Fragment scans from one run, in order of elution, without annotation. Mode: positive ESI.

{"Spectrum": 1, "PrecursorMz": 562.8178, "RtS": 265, "Mz": [116.070,163.147,199.146,227.107,229.154,232.093,245.134,249.176,343.146,344.181], "y": [273,284,446,408,623,270,301,294,343,1000]}

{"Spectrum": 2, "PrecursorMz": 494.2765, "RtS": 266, "Mz": [120.082,147.080,233.166,262.166,279.110,289.099,307.113,376.188,420.197,445.281], "y": [1000,130,156,117,153,196,289,195,120,121]}

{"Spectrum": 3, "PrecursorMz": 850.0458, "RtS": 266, "Mz": [194.115,245.109,272.921,399.241,569.844,675.976,807.913,807.996,809.002,850.051], "y": [143,185,150,122,163,349,128,1000,386,444]}

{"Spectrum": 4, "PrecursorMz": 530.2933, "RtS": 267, "Mz": [116.069,120.970,174.133,199.077,215.138,216.140,229.161,386.225,390.225,530.296], "y": [270,278,262,278,437,333,790,266,274,1000]}

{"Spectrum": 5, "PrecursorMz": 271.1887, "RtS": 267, "Mz": [152.119,193.053,211.135,215.074,253.105,254.058,271.186], "y": [190,135,197,90,183,107,1000]}

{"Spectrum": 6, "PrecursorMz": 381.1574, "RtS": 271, "Mz": [105.035,171.111,206.045,231.118,268.159,301.154,344.183,353.079,363.282,381.159], "y": [718,155,195,236,216,184,230,164,167,1000]}

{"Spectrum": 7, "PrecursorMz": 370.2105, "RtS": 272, "Mz": [178.063,183.153,206.056,211.145,229.156,230.158,231.158,273.136,301.132,302.126], "y": [135,116,125,118,809,137,79,1000,672,96]}

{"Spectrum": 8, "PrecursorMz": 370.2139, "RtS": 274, "Mz": [132.103,188.048,212.139,229.156,231.157,259.190,273.140,301.137,302.140,340.102], "y": [421,281,240,678,426,318,1000,653,277,277]}

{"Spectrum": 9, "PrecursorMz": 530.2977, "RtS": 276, "Mz": [155.085,215.137,229.150,230.131,230.153,242.107,258.112,283.084,383.057,530.300], "y": [377,281,1000,246,281,254,259,324,272,675]}

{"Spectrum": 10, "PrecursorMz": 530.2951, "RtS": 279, "Mz": [120.064,127.091,168.063,175.100,188.149,216.137,224.131,229.155,244.133,374.190], "y": [365,206,200,194,206,203,258,1000,194,197]}

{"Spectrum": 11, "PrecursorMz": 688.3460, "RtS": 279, "Mz": [183.145,211.145,326.210,335.155,363.157,562.283,573.196,573.294,574.282,688.336], "y": [220,895,445,1000,234,184,182,665,281,252]}

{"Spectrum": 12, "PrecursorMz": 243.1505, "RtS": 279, "Mz": [109.077,118.091,119.085,198.195,215.113,238.105], "y": [609,943,1000,574,368,540]}

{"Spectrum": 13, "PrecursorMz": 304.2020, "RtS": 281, "Mz": [219.097,231.211,232.108,248.138,249.142,260.034,269.207,277.087,284.111,287.230], "y": [265,221,221,1000,370,343,254,332,171,243]}

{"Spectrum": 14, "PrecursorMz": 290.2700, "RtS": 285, "Mz": [110.073,117.040,137.126,183.146,211.209,215.119,242.248,251.147,273.171,290.270], "y": [339,210,124,198,181,195,701,224,152,1000]}

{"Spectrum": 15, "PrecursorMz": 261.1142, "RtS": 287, "Mz": [100.077,120.083,202.048,217.147,245.097,261.110], "y": [68,125,139,235,114,1000]}

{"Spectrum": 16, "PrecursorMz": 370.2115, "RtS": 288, "Mz": [86.100,188.049,206.045,211.145,229.157,230.159,231.122,273.137,274.147,301.126], "y": [87,105,91,85,1000,157,94,317,120,158]}

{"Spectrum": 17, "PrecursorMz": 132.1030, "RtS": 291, "Mz": [86.096,132.099], "y": [1000,925]}

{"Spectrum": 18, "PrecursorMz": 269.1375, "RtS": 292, "Mz": [97.104,210.088,211.149,211.941,265.065,269.136], "y": [117,122,332,135,100,1000]}

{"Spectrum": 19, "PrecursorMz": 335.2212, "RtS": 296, "Mz": [110.099,130.047,162.173,235.051,237.088,237.162,292.108,331.215,333.208,335.220], "y": [122,118,91,106,86,104,126,111,197,1000]}

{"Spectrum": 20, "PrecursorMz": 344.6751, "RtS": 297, "Mz": [116.048,116.073,228.064,250.065,251.155,268.073,269.081,271.121,293.106,335.151], "y": [162,855,136,181,156,610,126,104,104,1000]}

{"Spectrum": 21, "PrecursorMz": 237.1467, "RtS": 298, "Mz": [201.120,216.034,233.111,235.131], "y": [1000,662,892,400]}

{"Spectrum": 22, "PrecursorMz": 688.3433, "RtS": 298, "Mz": [183.149,211.148,229.157,268.071,326.210,335.148,363.153,460.201,573.279,688.348], "y": [289,265,167,388,819,1000,279,203,303,309]}

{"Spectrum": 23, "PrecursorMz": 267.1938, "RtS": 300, "Mz": [128.155,159.117,227.203,247.166,251.241,267.195], "y": [131,119,46,62,87,1000]}

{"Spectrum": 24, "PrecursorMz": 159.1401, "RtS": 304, "Mz": [89.063,97.992,101.042,101.062,103.075,107.074,139.111,159.140], "y": [190,72,68,158,229,80,104,1000]}

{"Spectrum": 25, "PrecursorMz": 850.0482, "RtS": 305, "Mz": [170.042,431.941,471.808,635.980,656.991,675.983,807.906,808.000,809.007,850.049], "y": [119,147,109,114,133,307,109,1000,362,590]}

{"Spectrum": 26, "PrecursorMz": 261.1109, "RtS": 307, "Mz": [98.060,136.080,198.136,219.112,223.154,229.046,237.075,243.145], "y": [778,1000,578,411,522,500,378,433]}

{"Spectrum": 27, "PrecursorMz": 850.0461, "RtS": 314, "Mz": [225.974,254.978,376.218,431.947,437.187,521.037,543.957,807.913,807.999,808.979], "y": [161,161,161,173,785,156,208,163,1000,326]}

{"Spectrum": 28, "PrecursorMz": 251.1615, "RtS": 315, "Mz": [135.122,175.044,185.068,215.071,245.961,251.160], "y": [113,96,184,135,102,1000]}

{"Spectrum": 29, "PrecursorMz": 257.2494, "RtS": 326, "Mz": [103.078,143.073,196.141,197.130,199.136,212.142,213.139,230.159,239.155,257.253], "y": [712,534,237,1000,347,542,186,322,407,805]}

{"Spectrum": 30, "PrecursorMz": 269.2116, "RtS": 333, "Mz": [109.100,145.090,151.119,169.024,211.150,251.198,252.212], "y": [238,67,195,219,329,1000,445]}

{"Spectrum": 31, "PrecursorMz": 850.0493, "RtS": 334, "Mz": [306.055,389.947,432.956,506.221,523.953,563.976,675.962,807.998,809.023,850.050], "y": [90,99,93,94,93,106,134,1000,272,646]}

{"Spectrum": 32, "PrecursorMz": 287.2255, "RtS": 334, "Mz": [123.077,123.104,173.161,220.894,222.049,225.053,251.155,251.191,263.146,269.214], "y": [195,195,198,152,135,171,282,279,176,1000]}

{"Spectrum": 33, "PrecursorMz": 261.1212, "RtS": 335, "Mz": [136.086,206.201,225.073,225.180,240.025,244.947,261.121], "y": [178,209,248,190,159,178,1000]}

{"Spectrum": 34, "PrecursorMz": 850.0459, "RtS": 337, "Mz": [176.990,267.097,367.253,544.958,570.584,676.003,807.837,807.993,808.947,809.006], "y": [89,84,82,77,84,185,84,1000,84,138]}

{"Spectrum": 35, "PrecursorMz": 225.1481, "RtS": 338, "Mz": [198.381,225.150], "y": [43,1000]}

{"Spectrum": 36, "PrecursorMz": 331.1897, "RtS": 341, "Mz": [133.032,152.030,273.183,276.102,276.174,277.219,316.156,326.044,329.155,331.193], "y": [55,56,115,44,59,62,54,45,68,1000]}

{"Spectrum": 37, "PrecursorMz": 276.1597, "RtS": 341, "Mz": [126.942,175.912,186.079,204.188,205.098,227.131,257.271,260.133,261.139,276.159], "y": [109,90,113,102,95,113,104,242,180,1000]}

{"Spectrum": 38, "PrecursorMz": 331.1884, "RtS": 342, "Mz": [97.024,193.127,219.193,231.995,233.122,239.240,299.860,314.180,331.188], "y": [157,112,196,179,51,131,106,38,1000]}

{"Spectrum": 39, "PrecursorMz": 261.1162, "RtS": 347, "Mz": [115.016,157.027,163.070,164.931,225.176], "y": [529,462,481,1000,471]}

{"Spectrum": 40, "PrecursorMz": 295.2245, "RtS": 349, "Mz": [101.062,113.103,140.027,232.998,233.128,252.053,258.976,275.206,293.170,295.225], "y": [172,302,58,182,192,136,117,123,159,1000]}

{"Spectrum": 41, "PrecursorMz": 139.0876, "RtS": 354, "Mz": [94.067,121.078,139.089], "y": [150,145,1000]}

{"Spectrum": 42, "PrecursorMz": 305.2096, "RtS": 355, "Mz": [212.227,212.241,246.077,249.019,269.180,303.141,305.209], "y": [55,63,63,85,44,63,1000]}

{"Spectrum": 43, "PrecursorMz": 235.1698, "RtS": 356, "Mz": [134.163,179.107,180.110,216.086], "y": [615,974,1000,692]}

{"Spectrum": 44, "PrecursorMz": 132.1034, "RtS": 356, "Mz": [86.096,90.898,129.905,132.102], "y": [151,102,94,1000]}

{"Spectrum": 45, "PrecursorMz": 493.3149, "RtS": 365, "Mz": [193.086,219.057,243.105,243.282,267.103,279.194,296.214,459.133,475.314,493.319], "y": [54,39,38,50,38,86,40,53,33,1000]}

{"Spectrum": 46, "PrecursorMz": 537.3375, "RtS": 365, "Mz": [124.116,152.141,173.079,200.143,215.095,257.924,291.209,371.138,425.154,537.342], "y": [155,223,197,239,181,158,119,145,145,1000]}

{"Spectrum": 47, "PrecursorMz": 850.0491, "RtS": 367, "Mz": [232.927,328.906,373.172,663.239,675.965,676.950,807.932,808.008,809.010,850.047], "y": [104,120,99,103,191,115,123,1000,287,396]}

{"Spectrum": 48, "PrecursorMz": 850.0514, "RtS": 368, "Mz": [247.941,251.079,321.142,563.963,583.974,584.956,621.150,656.979,807.999,808.062], "y": [129,140,142,205,146,131,161,148,1000,159]}

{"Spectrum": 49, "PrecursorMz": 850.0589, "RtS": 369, "Mz": [452.828,468.250,676.005,744.839,807.971,808.012,808.155,808.963,809.028,850.053], "y": [121,150,150,128,731,1000,121,121,345,636]}

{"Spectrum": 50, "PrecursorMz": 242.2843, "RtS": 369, "Mz": [241.079,241.153,242.230,242.285], "y": [46,37,94,1000]}

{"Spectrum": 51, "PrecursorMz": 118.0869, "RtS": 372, "Mz": [117.960,118.085,118.115], "y": [151,1000,122]}

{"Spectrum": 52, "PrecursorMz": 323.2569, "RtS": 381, "Mz": [196.069,250.978,253.909,289.078,295.097,298.809,321.296], "y": [453,1000,735,766,812,438,656]}

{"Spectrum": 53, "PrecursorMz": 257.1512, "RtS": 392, "Mz": [109.100,109.108,131.023,177.086,198.863,213.174,215.204,233.209,252.044,255.230], "y": [170,202,174,209,158,154,1000,644,198,194]}

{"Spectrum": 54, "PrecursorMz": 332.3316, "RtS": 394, "Mz": [167.106,174.130,201.083,240.267,242.279,268.892,313.248,323.878,330.208,332.335], "y": [143,181,75,229,136,109,136,136,147,1000]}

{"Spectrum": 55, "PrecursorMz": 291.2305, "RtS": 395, "Mz": [80.952,178.092,233.129,269.073,291.231], "y": [94,124,169,82,1000]}

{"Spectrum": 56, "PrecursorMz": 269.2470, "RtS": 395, "Mz": [96.921,109.089,109.106,149.134,191.101,233.199,233.233,251.169,269.248], "y": [122,169,169,158,106,50,114,153,1000]}

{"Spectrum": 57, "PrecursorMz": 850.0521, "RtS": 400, "Mz": [197.131,253.106,319.935,503.956,543.967,675.964,676.004,677.000,808.006,850.050], "y": [115,112,155,115,121,141,129,115,1000,327]}

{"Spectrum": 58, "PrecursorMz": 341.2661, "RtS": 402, "Mz": [163.064,173.131,319.015], "y": [1000,826,870]}

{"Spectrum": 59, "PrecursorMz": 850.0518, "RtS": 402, "Mz": [179.002,243.146,316.775,319.932,424.075,451.956,807.927,808.006,809.005,810.023], "y": [146,126,151,173,119,149,209,1000,329,124]}

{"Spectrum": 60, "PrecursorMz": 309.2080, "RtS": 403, "Mz": [80.949,149.131,155.108,213.161,244.118,251.246,253.225,264.240,270.802,309.204], "y": [285,219,160,144,147,138,135,132,129,1000]}

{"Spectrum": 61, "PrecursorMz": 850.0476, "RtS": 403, "Mz": [257.944,258.960,430.034,635.955,675.967,807.995,808.980,810.010,848.390,850.039], "y": [93,102,104,86,167,1000,123,144,106,241]}

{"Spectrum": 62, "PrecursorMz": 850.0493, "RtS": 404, "Mz": [247.937,359.180,411.945,544.554,554.297,675.984,808.000,809.010,810.019,850.053], "y": [69,88,87,72,69,139,1000,151,87,515]}

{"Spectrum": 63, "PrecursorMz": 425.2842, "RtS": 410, "Mz": [296.711,301.178,414.837,423.313], "y": [379,424,500,1000]}

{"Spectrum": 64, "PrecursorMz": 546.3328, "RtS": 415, "Mz": [197.072,263.050,319.109,375.172,376.170,431.237,432.241,433.265,487.302,488.294], "y": [68,313,452,542,114,175,97,108,1000,475]}

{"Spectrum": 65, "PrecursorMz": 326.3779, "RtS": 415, "Mz": [109.093,184.205,190.999,267.117,267.273,286.830,305.038], "y": [311,852,1000,754,885,246,705]}

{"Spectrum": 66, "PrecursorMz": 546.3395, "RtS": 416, "Mz": [263.046,319.111,320.114,375.162,376.176,431.230,432.240,487.299,488.299,489.307], "y": [428,464,302,576,187,289,230,1000,308,155]}

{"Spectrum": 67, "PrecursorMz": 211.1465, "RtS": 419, "Mz": [81.065,85.103,95.088,96.092,97.091,98.065,183.145,184.164,193.196,211.145], "y": [53,112,81,42,64,44,49,44,44,1000]}

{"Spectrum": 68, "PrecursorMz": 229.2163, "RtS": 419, "Mz": [85.099,101.063,103.074,108.088,110.105,111.082,113.112,214.058,214.107,229.220], "y": [79,72,208,48,43,72,63,57,75,1000]}

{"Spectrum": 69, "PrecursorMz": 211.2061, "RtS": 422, "Mz": [86.098,95.086,154.070,183.093,183.144,195.149], "y": [812,1000,447,565,765,224]}

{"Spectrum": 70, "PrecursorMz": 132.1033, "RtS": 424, "Mz": [86.097,87.093,121.968,132.104], "y": [347,17,26,1000]}

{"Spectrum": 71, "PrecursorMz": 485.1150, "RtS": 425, "Mz": [209.026,225.058,299.067,325.091,365.175,375.156,431.240,441.272,451.299,485.120], "y": [139,128,96,109,131,104,125,131,245,1000]}

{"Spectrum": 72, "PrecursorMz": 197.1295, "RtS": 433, "Mz": [169.134,170.130,197.131], "y": [219,93,1000]}

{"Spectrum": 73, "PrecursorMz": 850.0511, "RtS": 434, "Mz": [228.915,236.960,297.921,353.256,612.419,675.965,770.348,808.002,809.011,850.061], "y": [132,196,132,134,134,210,148,1000,250,288]}

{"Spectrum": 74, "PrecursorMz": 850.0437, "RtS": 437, "Mz": [271.933,283.853,300.926,471.945,543.966,676.956,807.917,807.987,809.023,850.055], "y": [156,128,121,123,117,125,128,1000,262,190]}

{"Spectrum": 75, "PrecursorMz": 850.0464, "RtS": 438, "Mz": [185.955,214.001,227.931,309.971,343.217,368.985,675.989,738.799,807.902,808.005], "y": [162,173,178,228,216,183,188,206,170,1000]}

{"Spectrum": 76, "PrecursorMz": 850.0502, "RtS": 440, "Mz": [299.921,318.921,346.243,411.942,454.919,513.957,543.975,808.004,810.008,850.041], "y": [112,135,96,110,101,103,124,1000,120,464]}

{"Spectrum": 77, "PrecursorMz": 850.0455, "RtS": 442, "Mz": [227.927,359.945,431.956,675.976,807.849,808.002,808.955,808.999,809.039,850.057], "y": [156,170,127,158,130,1000,149,236,132,198]}

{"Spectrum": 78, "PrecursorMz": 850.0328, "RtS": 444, "Mz": [175.984,243.943,391.930,411.951,543.966,552.245,675.977,807.993,808.993,850.041], "y": [147,178,362,164,253,144,218,1000,241,566]}

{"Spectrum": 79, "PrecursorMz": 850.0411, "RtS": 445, "Mz": [217.074,235.107,236.116,359.961,675.985,807.999,809.006,809.047,810.004,850.038], "y": [197,237,201,247,276,1000,229,276,201,373]}

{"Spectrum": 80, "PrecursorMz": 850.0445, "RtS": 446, "Mz": [175.994,431.950,635.945,649.754,807.885,807.935,808.001,808.916,808.953,809.007], "y": [138,152,109,112,171,206,1000,126,109,100]}

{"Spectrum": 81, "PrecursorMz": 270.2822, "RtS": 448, "Mz": [124.121,140.956,164.929,211.037,211.144,270.281], "y": [74,62,48,80,141,1000]}

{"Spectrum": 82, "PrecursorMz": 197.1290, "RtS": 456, "Mz": [80.949,91.052,152.093,156.042,197.125], "y": [96,92,92,79,1000]}

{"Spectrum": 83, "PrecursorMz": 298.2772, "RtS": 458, "Mz": [95.085,103.074,109.099,131.104,137.135,239.238,240.242,257.247,258.250,275.256], "y": [42,42,45,39,93,409,107,1000,123,119]}

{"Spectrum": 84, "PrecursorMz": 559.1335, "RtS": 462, "Mz": [173.017,203.128,225.049,226.071,267.026,286.999,301.059,373.090,499.205,559.131], "y": [94,71,153,82,76,88,130,107,72,1000]}

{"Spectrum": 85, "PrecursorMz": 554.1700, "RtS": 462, "Mz": [223.061,225.046,285.001,285.995,299.062,355.066,357.023,371.099,372.108,373.094], "y": [868,275,269,261,347,330,252,1000,421,373]}

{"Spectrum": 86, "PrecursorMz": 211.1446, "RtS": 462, "Mz": [155.158,211.142], "y": [213,1000]}

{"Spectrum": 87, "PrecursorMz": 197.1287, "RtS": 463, "Mz": [155.084,170.123,190.988,197.132], "y": [119,127,116,1000]}

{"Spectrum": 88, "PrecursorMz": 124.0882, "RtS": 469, "Mz": [123.088,124.033,124.085], "y": [300,117,1000]}

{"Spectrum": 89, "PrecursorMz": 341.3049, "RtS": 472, "Mz": [97.091], "y": [1000]}

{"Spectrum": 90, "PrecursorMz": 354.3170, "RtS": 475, "Mz": [95.092,118.078,211.207,225.124,233.156,313.300,314.303,330.322,331.296,333.307], "y": [304,211,211,198,194,207,238,189,1000,537]}

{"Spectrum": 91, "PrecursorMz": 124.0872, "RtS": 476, "Mz": [102.988,124.089], "y": [103,1000]}

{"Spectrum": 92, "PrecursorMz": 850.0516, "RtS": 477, "Mz": [319.936,411.877,425.027,452.874,471.955,563.984,675.950,807.844,808.001,850.039], "y": [212,124,122,130,159,148,142,148,1000,285]}

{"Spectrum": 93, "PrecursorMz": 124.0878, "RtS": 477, "Mz": [106.078,124.088], "y": [106,1000]}

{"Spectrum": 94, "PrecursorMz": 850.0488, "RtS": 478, "Mz": [236.960,247.001,267.997,303.948,649.048,675.984,713.024,808.003,809.009,810.029], "y": [99,103,113,108,106,225,108,1000,115,127]}

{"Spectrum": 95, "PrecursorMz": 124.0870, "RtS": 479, "Mz": [83.086,124.085], "y": [121,1000]}

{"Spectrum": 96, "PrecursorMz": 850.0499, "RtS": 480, "Mz": [245.938,299.934,317.878,330.932,543.967,675.972,807.934,808.009,809.006,850.041], "y": [181,316,200,171,284,177,484,1000,384,361]}

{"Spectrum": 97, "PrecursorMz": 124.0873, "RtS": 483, "Mz": [83.035,102.956,107.063,115.964,124.089], "y": [132,120,116,98,1000]}

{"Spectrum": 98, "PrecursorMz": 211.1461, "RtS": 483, "Mz": [123.068,166.125,183.141,211.148], "y": [100,96,143,1000]}

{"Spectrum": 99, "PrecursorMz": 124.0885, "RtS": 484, "Mz": [105.951,124.088], "y": [72,1000]}

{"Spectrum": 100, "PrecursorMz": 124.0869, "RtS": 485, "Mz": [123.091,123.965,124.056,124.086], "y": [29,87,112,1000]}

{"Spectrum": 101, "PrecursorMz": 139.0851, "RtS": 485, "Mz": [120.043,122.070,139.084], "y": [147,191,1000]}

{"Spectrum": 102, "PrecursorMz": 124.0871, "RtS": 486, "Mz": [123.080,123.098,124.038,124.086], "y": [43,126,32,1000]}

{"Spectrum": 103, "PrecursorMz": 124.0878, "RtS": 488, "Mz": [123.091,123.901,123.958,124.068,124.089], "y": [200,99,204,290,1000]}

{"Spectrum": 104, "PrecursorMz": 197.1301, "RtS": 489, "Mz": [170.131,180.103,181.092,197.132], "y": [53,57,73,1000]}

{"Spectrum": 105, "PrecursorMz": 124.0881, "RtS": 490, "Mz": [105.952,124.090], "y": [27,1000]}

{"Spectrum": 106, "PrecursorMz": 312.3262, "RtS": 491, "Mz": [185.873,189.018,229.156,270.290], "y": [509,698,604,1000]}

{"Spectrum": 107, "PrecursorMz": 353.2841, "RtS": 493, "Mz": [97.102,181.117,229.198,331.268,331.314,337.293,351.285], "y": [951,839,815,951,1000,592,704]}

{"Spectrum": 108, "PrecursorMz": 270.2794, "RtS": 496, "Mz": [269.104,269.135,270.093,270.136,270.280], "y": [24,25,113,46,1000]}

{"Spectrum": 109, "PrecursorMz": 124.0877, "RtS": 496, "Mz": [123.095,123.964,124.021,124.061,124.087], "y": [123,49,93,124,1000]}

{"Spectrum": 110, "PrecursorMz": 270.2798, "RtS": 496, "Mz": [269.186,270.213,270.276], "y": [35,72,1000]}

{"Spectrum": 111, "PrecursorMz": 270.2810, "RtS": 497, "Mz": [267.264,270.280], "y": [121,1000]}

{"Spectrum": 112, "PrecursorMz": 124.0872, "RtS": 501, "Mz": [105.950,124.088], "y": [88,1000]}

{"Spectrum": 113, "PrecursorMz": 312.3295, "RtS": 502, "Mz": [142.936,165.086,255.113,265.104,270.292,276.868], "y": [243,703,1000,338,446,257]}

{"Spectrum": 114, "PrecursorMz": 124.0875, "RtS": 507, "Mz": [124.053,124.088], "y": [115,1000]}

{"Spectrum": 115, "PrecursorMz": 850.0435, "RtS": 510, "Mz": [284.812,299.928,338.940,359.974,430.762,471.970,807.916,808.010,809.027,850.043], "y": [125,166,128,142,121,132,180,1000,332,490]}

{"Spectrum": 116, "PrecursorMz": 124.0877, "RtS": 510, "Mz": [123.068,123.093,123.966,124.037,124.088], "y": [96,249,59,89,1000]}

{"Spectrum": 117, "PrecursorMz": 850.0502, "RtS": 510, "Mz": [332.990,385.735,543.955,563.975,676.005,695.981,807.794,807.985,808.996,850.044], "y": [253,207,227,217,217,306,253,1000,214,250]}

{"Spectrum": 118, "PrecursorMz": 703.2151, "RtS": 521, "Mz": [223.067,225.041,285.009,299.065,355.073,359.026,371.098,372.103,429.089,445.119], "y": [268,341,523,550,717,281,1000,514,350,411]}

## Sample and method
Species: Staphylococcus capitis
MS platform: maXis
Setting: healthy human skin isolate
Medium: Tryptic Soy Broth
Material: bacterial culture supernatant extract
Extract: methanol
Project: Staphylococcus healthy skin isolates
MassIVE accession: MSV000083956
